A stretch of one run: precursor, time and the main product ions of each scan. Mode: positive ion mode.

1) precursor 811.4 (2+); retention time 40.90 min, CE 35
# m/z	RelativeIntensity [%]
737.1	100
680.2	49
736.4	22
788.5	21
1165.5	19
681.0	15
666.2	15
723.0	15
793.6	13
1222.6	8
1164.5	7
1066.4	7
667.1	6
738.0	6
802.1	5
1166.6	5
995.4	4
1065.5	4
728.5	4

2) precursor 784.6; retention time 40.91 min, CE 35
# m/z	RelativeIntensity [%]
520.5	100
502.5	88
504.3	59
601.4	49
643.5	47
522.6	36
554.3	35
319.3	20
222.3	18
471.6	16
575.5	13
557.7	9
591.9	8
503.4	6
439.4	5
599.2	4

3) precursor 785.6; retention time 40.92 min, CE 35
# m/z	RelativeIntensity [%]
553.4	100
521.5	100
505.4	86
504.4	80
503.3	78
520.4	68
502.5	64
523.3	50
522.3	45
644.3	31
600.5	27
602.4	24
607.4	19
478.6	17
319.2	15
557.4	15
438.1	13
613.5	10
518.3	10
601.2	9
575.7	9
729.3	8

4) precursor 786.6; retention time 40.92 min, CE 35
# m/z	RelativeIntensity [%]
502.4	100
601.6	56
553.7	46
554.5	40
503.7	36
742.4	25
504.6	21
615.4	18
506.5	18
654.3	16
743.7	14
505.3	14
520.5	14
603.9	13
319.3	13
478.6	12
740.0	12
672.9	12
481.6	12
480.6	8
521.6	7
519.2	5

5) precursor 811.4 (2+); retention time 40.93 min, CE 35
# m/z	RelativeIntensity [%]
736.8	100
680.3	46
737.5	34
788.5	22
1165.5	16
681.0	13
666.4	13
722.8	13
793.7	10
1164.5	9
1222.5	8
1066.5	7
1166.6	5
802.1	5
995.4	4
728.4	4
1065.6	4
723.5	4
665.7	3
727.8	3

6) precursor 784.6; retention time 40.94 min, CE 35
# m/z	RelativeIntensity [%]
502.1	100
504.3	88
520.3	72
522.3	50
599.6	42
601.6	38
643.2	31
748.3	22
589.3	12
572.0	8
602.6	8
681.0	6

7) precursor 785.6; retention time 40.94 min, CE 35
# m/z	RelativeIntensity [%]
502.3	100
505.4	91
520.6	46
553.7	42
503.4	41
319.1	38
504.2	37
521.5	25
636.4	25
739.8	16
444.7	15
600.7	13
388.5	11
464.9	11
602.6	11
529.0	10
601.9	10
671.5	9
478.4	9
729.3	8
644.1	7
523.5	6

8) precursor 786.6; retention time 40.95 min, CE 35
# m/z	RelativeIntensity [%]
502.4	100
553.5	64
524.5	34
603.7	28
506.5	26
601.5	13
503.4	13
520.4	12
750.7	11
727.4	9
504.4	8
417.4	8
674.3	8
740.2	7
488.2	7
478.2	6
293.6	6
455.3	5
738.9	5
645.6	5
768.3	5
307.4	4

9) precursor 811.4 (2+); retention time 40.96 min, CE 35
# m/z	RelativeIntensity [%]
736.8	100
680.3	62
737.5	33
788.5	27
1165.5	21
722.8	18
666.5	15
681.0	12
1164.4	9
794.0	8
1222.5	7
1166.5	7
1066.5	6
1065.5	6
793.3	5
727.8	4
1221.5	4
995.4	4
723.4	4
994.5	4
728.5	3

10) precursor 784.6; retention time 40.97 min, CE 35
# m/z	RelativeIntensity [%]
504.4	100
502.7	81
522.3	68
553.3	41
766.6	35
520.5	33
502.1	22
643.5	18
649.4	18
415.3	13
574.6	10
445.0	4

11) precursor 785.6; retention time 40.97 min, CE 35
# m/z	RelativeIntensity [%]
502.4	100
503.3	88
505.5	61
521.5	46
644.5	38
653.8	36
553.7	36
602.7	35
749.3	32
265.4	31
520.3	26
500.2	21
657.3	13
603.5	13
504.4	11
645.4	10
601.4	7
479.7	6
687.7	4

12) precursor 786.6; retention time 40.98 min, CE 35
# m/z	RelativeIntensity [%]
524.4	100
502.3	95
601.5	77
478.2	60
548.5	43
554.0	35
645.9	27
522.4	24
523.3	22
505.5	20
504.4	20
506.8	16
758.5	16
479.5	15
750.5	12
443.4	11
644.7	11
644.0	11
503.4	10
674.1	10
768.3	10
496.4	9

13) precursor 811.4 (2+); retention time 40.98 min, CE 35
# m/z	RelativeIntensity [%]
736.8	100
680.2	47
737.5	29
788.6	21
1165.5	19
681.0	18
666.2	12
722.7	10
793.6	10
1222.5	7
1164.5	7
728.1	6
1066.5	6
1065.4	5
1166.5	5
723.5	4
667.0	4
995.4	4
1221.5	3
1223.6	3

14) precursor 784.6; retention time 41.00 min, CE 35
# m/z	RelativeIntensity [%]
502.3	100
504.5	77
520.2	72
522.5	48
387.5	29
601.6	29
735.9	26
686.4	24
622.3	19
425.2	18
599.7	14
503.1	14
448.2	5
725.4	4
643.7	3

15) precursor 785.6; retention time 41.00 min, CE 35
# m/z	RelativeIntensity [%]
505.2	100
502.3	38
522.5	28
520.2	26
504.4	26
503.5	24
455.2	23
521.4	23
461.1	10
600.7	8
601.7	6
768.1	6
443.4	6
478.8	5
381.2	4

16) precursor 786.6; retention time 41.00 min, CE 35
# m/z	RelativeIntensity [%]
502.4	100
524.2	84
658.1	81
553.5	42
521.2	36
503.3	35
520.2	32
505.2	28
506.5	27
349.4	25
603.4	23
729.6	20
522.2	18
629.3	17
504.2	15
754.3	14
575.0	13
478.4	13
530.3	12
574.1	11
635.4	10
576.3	10

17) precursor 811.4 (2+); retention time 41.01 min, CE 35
# m/z	RelativeIntensity [%]
736.8	100
680.3	53
737.5	26
788.5	24
1165.6	17
723.1	13
681.0	12
666.2	12
1164.7	12
1222.5	8
1066.5	8
728.3	7
666.8	6
1166.5	6
794.1	6
1065.5	5
793.4	4
995.4	4
1223.4	4
1221.5	4
801.8	4
308.2	3

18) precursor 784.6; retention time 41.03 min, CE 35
# m/z	RelativeIntensity [%]
504.5	100
502.4	77
601.3	44
520.5	37
766.7	21
655.9	21
599.3	20
500.5	18
758.4	13
643.3	12
657.1	10
387.0	8
671.3	8
477.5	6
522.6	6
505.4	6
479.3	5
686.4	5
507.4	5
506.5	4

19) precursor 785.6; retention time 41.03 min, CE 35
# m/z	RelativeIntensity [%]
521.4	100
505.4	100
502.0	48
602.3	35
370.3	28
767.4	25
503.0	21
768.7	20
523.4	20
726.8	17
644.4	14
504.8	14
575.7	11
520.7	11
387.4	9
645.5	9
576.3	8
478.7	7
687.5	6

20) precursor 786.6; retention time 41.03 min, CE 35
# m/z	RelativeIntensity [%]
502.4	100
503.4	50
478.4	41
645.5	40
553.4	36
601.4	32
658.9	27
523.8	19
522.9	19
506.5	16
504.2	15
524.6	15
479.4	15
644.5	12
768.4	10
521.8	8
624.1	8
494.2	7
657.9	7
758.4	6
505.5	6
759.3	6

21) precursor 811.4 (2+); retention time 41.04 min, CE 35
# m/z	RelativeIntensity [%]
736.8	100
680.2	46
737.5	32
1165.6	18
788.3	16
680.9	12
666.4	12
793.6	11
722.8	10
789.1	9
1222.5	7
1164.6	7
1066.5	7
723.5	6
1166.5	5
728.1	5
995.3	4
1065.4	4
681.5	4

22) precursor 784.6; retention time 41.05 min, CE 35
# m/z	RelativeIntensity [%]
504.3	100
502.4	52
548.4	30
522.3	26
599.4	23
520.3	15
501.1	8
574.6	8
366.2	7
479.5	6

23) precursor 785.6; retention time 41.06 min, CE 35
# m/z	RelativeIntensity [%]
502.4	100
504.4	59
505.5	58
520.4	45
522.5	43
657.7	31
523.5	30
521.4	26
725.5	21
735.4	18
472.4	17
503.3	15
601.9	13
477.2	12
687.6	12
554.1	11
764.1	8
478.2	7
739.4	6
602.6	6
455.3	6
478.8	4

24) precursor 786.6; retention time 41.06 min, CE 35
# m/z	RelativeIntensity [%]
502.4	100
478.3	73
524.4	54
503.4	44
522.2	36
601.4	32
645.7	25
603.2	21
768.0	20
650.9	19
660.8	17
504.4	15
644.6	14
506.7	14
753.5	13
520.3	12
521.2	11
320.5	10
498.5	10
421.6	9
476.3	8
505.6	8

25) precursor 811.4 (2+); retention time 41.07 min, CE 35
# m/z	RelativeIntensity [%]
736.7	100
680.2	55
737.4	46
1165.5	21
666.3	19
681.0	18
788.3	18
722.8	14
1222.5	9
1066.4	8
1164.4	8
793.3	7
789.0	7
794.1	7
1166.6	6
723.7	5
802.0	5
1221.6	5
1065.4	5
1223.5	4
308.3	3

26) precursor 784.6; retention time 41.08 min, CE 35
# m/z	RelativeIntensity [%]
520.4	100
502.4	85
504.4	76
643.6	54
764.4	15
669.7	14
601.8	9
500.3	8
735.4	7
586.1	7
522.3	6
599.6	5

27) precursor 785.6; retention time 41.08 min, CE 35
# m/z	RelativeIntensity [%]
502.4	100
504.6	82
505.5	24
520.4	18
521.3	16
503.3	14
602.1	13
653.4	12
644.6	8
522.1	7
319.6	6
478.4	6
687.0	5
664.9	5
729.5	5
468.8	4
331.3	4
767.8	4
443.4	3
728.7	3

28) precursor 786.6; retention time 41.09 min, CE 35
# m/z	RelativeIntensity [%]
502.4	100
504.7	51
503.4	39
506.3	31
522.1	25
478.4	19
521.3	18
548.9	18
604.0	17
601.5	16
523.3	16
505.5	15
646.3	13
524.6	13
602.5	12
520.1	9
428.4	9
309.2	8
518.7	7
575.4	6
266.1	6
740.4	6

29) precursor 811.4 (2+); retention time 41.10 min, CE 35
# m/z	RelativeIntensity [%]
736.7	100
680.2	47
737.6	35
788.5	25
681.0	19
1165.5	19
722.8	12
666.2	12
793.8	11
1164.6	11
1222.5	9
1066.5	9
666.9	7
1166.5	7
728.1	7
802.2	6
723.4	6
995.4	5
1065.5	4
1223.5	3
308.3	3
1221.6	3

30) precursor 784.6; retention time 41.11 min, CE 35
# m/z	RelativeIntensity [%]
502.3	100
504.5	74
520.2	45
522.3	43
503.0	35
644.3	31
722.6	24
622.4	18
643.7	14
599.5	13
756.5	8
320.3	3

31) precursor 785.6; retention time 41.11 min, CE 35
# m/z	RelativeIntensity [%]
520.3	100
504.4	71
505.4	62
502.6	60
645.5	44
503.7	44
602.5	43
521.4	42
644.6	35
522.4	27
767.1	21
728.6	20
553.3	16
399.5	16
480.3	15
523.6	12
601.6	9
679.1	9
622.3	9
658.0	8
561.2	8
741.3	7

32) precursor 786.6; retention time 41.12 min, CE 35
# m/z	RelativeIntensity [%]
502.4	100
503.4	49
478.4	37
601.6	29
504.5	25
524.4	22
726.8	20
521.3	10
505.4	9
599.0	9
523.5	9
476.6	8
740.7	8
730.4	7
752.2	6
534.2	6
686.4	6
520.7	5
479.5	4
576.3	4
387.4	4
506.6	4

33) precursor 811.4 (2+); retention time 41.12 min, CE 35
# m/z	RelativeIntensity [%]
737.1	100
680.4	64
736.4	26
788.5	19
1165.5	17
723.0	14
666.6	13
793.6	11
1222.5	8
737.9	8
1164.5	7
1066.5	7
728.5	6
1166.6	6
1065.5	5
665.8	4
1221.6	4
802.5	4

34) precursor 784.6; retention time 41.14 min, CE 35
# m/z	RelativeIntensity [%]
502.4	100
501.8	49
504.5	44
559.6	41
522.4	36
520.3	33
335.4	15
448.4	14
758.5	10
599.5	7
715.3	7
601.2	6

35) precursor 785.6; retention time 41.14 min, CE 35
# m/z	RelativeIntensity [%]
502.6	100
521.3	80
523.5	56
522.2	55
553.3	48
554.2	36
520.5	29
504.4	26
694.6	24
503.4	21
657.5	17
505.4	14
455.2	10
749.3	10
575.5	7
622.4	7
478.6	5
375.1	4
658.5	3

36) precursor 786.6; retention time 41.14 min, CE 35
# m/z	RelativeIntensity [%]
502.4	100
769.6	93
506.5	58
645.3	42
554.1	41
601.4	37
478.4	35
603.7	28
503.2	25
736.4	25
523.5	23
524.5	23
354.3	22
575.3	21
258.2	20
676.6	19
504.7	18
522.4	16
688.4	15
741.0	15
337.3	12
377.1	12

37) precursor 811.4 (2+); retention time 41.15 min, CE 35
# m/z	RelativeIntensity [%]
737.0	100
680.2	43
788.3	16
681.0	14
1165.6	14
723.0	14
1164.6	10
793.7	10
666.2	9
738.0	7
789.0	7
1222.5	6
1066.6	6
667.1	5
802.1	5
1166.5	5
1221.6	4
995.6	4
1065.4	4

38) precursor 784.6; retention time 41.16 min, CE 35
# m/z	RelativeIntensity [%]
504.3	100
520.5	49
502.3	40
601.4	26
576.5	17
453.9	13
522.6	11
671.5	8
618.7	7
643.6	7
402.1	7

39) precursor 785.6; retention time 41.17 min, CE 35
# m/z	RelativeIntensity [%]
521.5	100
520.3	69
503.2	69
504.8	62
576.7	50
560.0	49
502.2	49
601.5	46
729.3	40
767.0	38
384.9	27
664.3	22
655.3	19
785.3	18
657.3	18
600.2	18
741.6	16
575.6	15
602.3	15
650.2	14
401.3	14
523.2	13

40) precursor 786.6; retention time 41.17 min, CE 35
# m/z	RelativeIntensity [%]
502.3	100
506.5	69
503.5	60
558.6	44
478.4	38
524.4	35
360.3	31
601.4	27
504.4	22
518.4	21
553.4	20
688.7	16
603.4	13
505.6	13
501.2	13
680.2	11
768.8	9
651.5	8
645.6	7
650.9	6
521.5	6
758.4	6

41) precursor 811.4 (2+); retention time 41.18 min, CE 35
# m/z	RelativeIntensity [%]
736.8	100
680.2	46
737.6	26
1165.5	19
680.9	14
722.9	13
793.6	12
666.2	12
788.3	12
1164.5	9
789.1	8
1222.6	8
728.2	7
1066.5	7
1166.6	6
1065.5	5
666.9	5
1221.4	4
995.5	4
802.0	3

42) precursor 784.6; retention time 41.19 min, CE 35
# m/z	RelativeIntensity [%]
504.3	100
522.4	71
387.4	62
520.3	47
318.1	26
443.2	24
601.5	22
502.4	21
765.9	16
599.0	11
478.7	8
484.3	8

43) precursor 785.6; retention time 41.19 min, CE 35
# m/z	RelativeIntensity [%]
502.5	100
520.4	85
553.9	74
505.4	62
504.8	52
769.1	48
521.5	43
522.5	40
626.3	39
560.8	37
503.3	33
478.5	30
654.2	30
601.7	28
646.7	23
493.4	15
506.4	15
523.2	15
337.4	15
739.9	14
575.7	12
455.2	11

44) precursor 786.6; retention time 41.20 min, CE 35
# m/z	RelativeIntensity [%]
502.4	100
554.1	96
504.6	81
478.5	64
503.4	63
506.4	36
505.4	30
657.6	29
768.7	24
601.6	24
688.6	22
603.5	19
535.4	18
767.6	17
523.5	15
575.8	14
524.3	13
645.4	13
509.2	11
521.4	9
558.1	9
600.6	8

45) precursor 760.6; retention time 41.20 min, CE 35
# m/z	RelativeIntensity [%]
575.5	100
503.5	32
662.3	22
497.7	16
498.4	12
478.6	12
743.1	11
479.5	10
480.4	8
661.1	8
495.4	7
631.0	6
547.3	6
504.5	6
255.4	5
496.4	5
265.1	5
608.9	3

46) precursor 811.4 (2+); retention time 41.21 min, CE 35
# m/z	RelativeIntensity [%]
736.7	100
680.4	75
737.5	52
788.5	28
1165.6	20
723.0	18
666.2	18
793.7	14
1164.6	11
1222.6	10
1166.6	9
1066.4	8
995.6	6
1065.4	6
728.5	5
667.0	4
727.8	4
681.5	4
1221.7	4
1223.7	4
994.5	4

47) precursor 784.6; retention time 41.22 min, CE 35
# m/z	RelativeIntensity [%]
504.2	100
502.3	62
522.2	48
643.7	23
559.4	19
503.2	18
564.9	10
520.2	9
601.8	9
622.5	9
504.9	8
387.4	5

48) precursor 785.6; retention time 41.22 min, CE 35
# m/z	RelativeIntensity [%]
502.4	100
656.9	52
505.4	50
601.3	41
696.5	35
644.1	29
767.4	29
521.4	27
523.3	23
520.3	22
504.5	20
553.6	19
503.7	18
672.7	8
704.0	7
445.5	7
478.4	7
576.6	6
644.8	6
519.3	5
598.5	5
729.8	4

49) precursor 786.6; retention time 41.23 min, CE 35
# m/z	RelativeIntensity [%]
502.4	100
478.4	41
658.1	30
601.4	29
504.6	27
506.3	25
645.5	17
524.5	14
503.5	12
603.4	12
340.1	9
522.4	8
479.8	8
768.2	7
387.4	7
575.7	6
680.9	6
473.6	4

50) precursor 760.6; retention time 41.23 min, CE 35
# m/z	RelativeIntensity [%]
575.5	100
479.4	32
497.4	10
480.7	10
619.4	9
315.0	9
503.7	9
453.3	8
502.7	8
742.6	7
404.3	6
464.2	6
504.3	5
660.3	5
498.2	4
368.2	4
609.4	3
314.3	3
496.3	3
442.5	3

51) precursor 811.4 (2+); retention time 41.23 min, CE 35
# m/z	RelativeIntensity [%]
736.7	100
680.2	50
737.5	39
788.5	24
680.9	18
1165.6	15
722.8	15
666.1	11
1164.6	10
1222.5	9
794.0	7
728.1	7
802.1	7
1066.4	6
723.7	6
1166.6	6
1223.5	5
1065.5	5
793.3	4
666.9	4
995.4	3
994.5	3

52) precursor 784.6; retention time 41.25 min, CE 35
# m/z	RelativeIntensity [%]
502.5	100
504.4	74
643.5	30
522.2	28
519.9	24
655.6	22
601.6	22
599.8	17
506.4	10
520.6	9
462.4	8
710.3	8
313.4	8
375.7	7
412.8	7
477.4	7
573.4	6
575.8	3

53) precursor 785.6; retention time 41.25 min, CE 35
# m/z	RelativeIntensity [%]
503.5	100
505.4	96
502.4	88
520.3	83
478.5	54
554.6	52
521.5	45
504.3	41
523.2	37
657.6	30
643.3	26
313.5	25
507.5	23
600.5	22
445.8	20
377.5	18
729.4	18
288.9	17
602.4	13
658.7	12
529.2	11
522.4	9

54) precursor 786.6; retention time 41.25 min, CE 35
# m/z	RelativeIntensity [%]
502.4	100
503.4	66
524.4	50
505.5	46
523.3	39
644.2	38
506.5	33
504.6	32
601.4	30
646.4	28
478.5	27
522.3	27
726.0	25
603.3	24
657.7	19
658.6	18
720.3	16
295.2	15
521.7	15
750.3	13
768.5	12
577.6	11

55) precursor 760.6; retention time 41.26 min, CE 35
# m/z	RelativeIntensity [%]
575.7	100
504.4	35
503.6	33
575.0	23
497.3	22
502.7	19
648.6	12
740.7	8
521.5	7
577.3	7
547.2	6
522.4	6
745.4	5
535.5	4
544.3	4
455.2	4
498.3	3
337.4	3
619.1	3
598.7	3

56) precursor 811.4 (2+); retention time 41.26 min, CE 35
# m/z	RelativeIntensity [%]
737.0	100
680.5	46
788.3	17
1165.5	16
666.3	14
722.9	13
1066.5	8
789.0	7
1164.4	7
1222.6	7
679.8	6
737.9	5
1166.6	5
793.6	4
794.3	4
728.3	4
666.9	4
802.0	4
995.5	3
1065.5	3

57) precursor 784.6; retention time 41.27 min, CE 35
# m/z	RelativeIntensity [%]
504.3	100
502.5	99
553.5	90
601.1	62
768.4	53
643.8	50
522.5	39
556.1	35
430.3	26
725.2	22
527.3	21
520.6	21
599.3	21
461.1	18
622.2	17
496.3	17

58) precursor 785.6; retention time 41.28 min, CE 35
# m/z	RelativeIntensity [%]
502.3	100
503.6	93
521.5	92
505.5	85
602.6	42
470.1	33
522.3	28
520.5	26
495.3	24
601.7	19
478.5	16
455.0	15
460.3	14
575.4	13
504.6	12
729.8	11
523.2	11
687.5	9
696.6	9
576.4	8
319.5	6
577.1	5

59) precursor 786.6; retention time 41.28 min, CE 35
# m/z	RelativeIntensity [%]
502.3	100
478.7	35
503.2	34
645.4	24
522.7	19
520.5	17
601.4	13
658.0	12
554.5	12
524.4	10
504.3	9
479.5	9
506.5	8
317.7	7
536.4	6
523.4	6
768.8	6
576.6	6
366.6	6
505.2	5
718.6	5
560.6	5

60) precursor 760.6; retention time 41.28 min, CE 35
# m/z	RelativeIntensity [%]
575.4	100
498.6	25
503.2	20
680.4	13
497.3	13
504.1	13
480.5	9
521.4	8
619.8	6
478.3	6
576.5	6
725.4	6
577.4	5
467.4	5
556.4	5
502.1	4
479.1	3
547.3	3

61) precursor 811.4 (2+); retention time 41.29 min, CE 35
# m/z	RelativeIntensity [%]
737.0	100
680.7	43
680.0	20
1165.6	18
788.3	16
723.0	16
736.3	13
793.7	10
666.4	10
789.0	8
1222.5	7
1164.6	7
1066.5	7
1166.6	6
738.0	6
802.1	6
1065.5	5
728.0	5
665.7	3
995.5	3

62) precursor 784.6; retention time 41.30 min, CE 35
# m/z	RelativeIntensity [%]
504.5	100
522.5	90
643.5	65
502.5	51
520.6	38
701.8	37
501.3	36
503.1	25
735.5	22
781.4	21
505.7	19
599.5	11
519.9	11
337.4	9
448.2	9
529.3	7
601.5	7
652.2	5

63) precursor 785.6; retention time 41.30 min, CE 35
# m/z	RelativeIntensity [%]
502.3	100
504.4	59
503.4	30
521.9	26
455.8	23
505.4	18
553.5	15
455.1	14
601.2	14
602.7	13
415.9	12
473.0	12
523.4	11
656.8	11
644.3	11
478.4	11
521.0	10
573.3	10
642.0	7
448.9	7
508.4	6
497.4	4

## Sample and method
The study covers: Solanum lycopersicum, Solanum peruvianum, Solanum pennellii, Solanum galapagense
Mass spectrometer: LTQ-FT (Thermo Fisher Scientific)
Run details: tissue: fruit; organism: Solanum lycopersicum; cultivar: Furikoma
Title: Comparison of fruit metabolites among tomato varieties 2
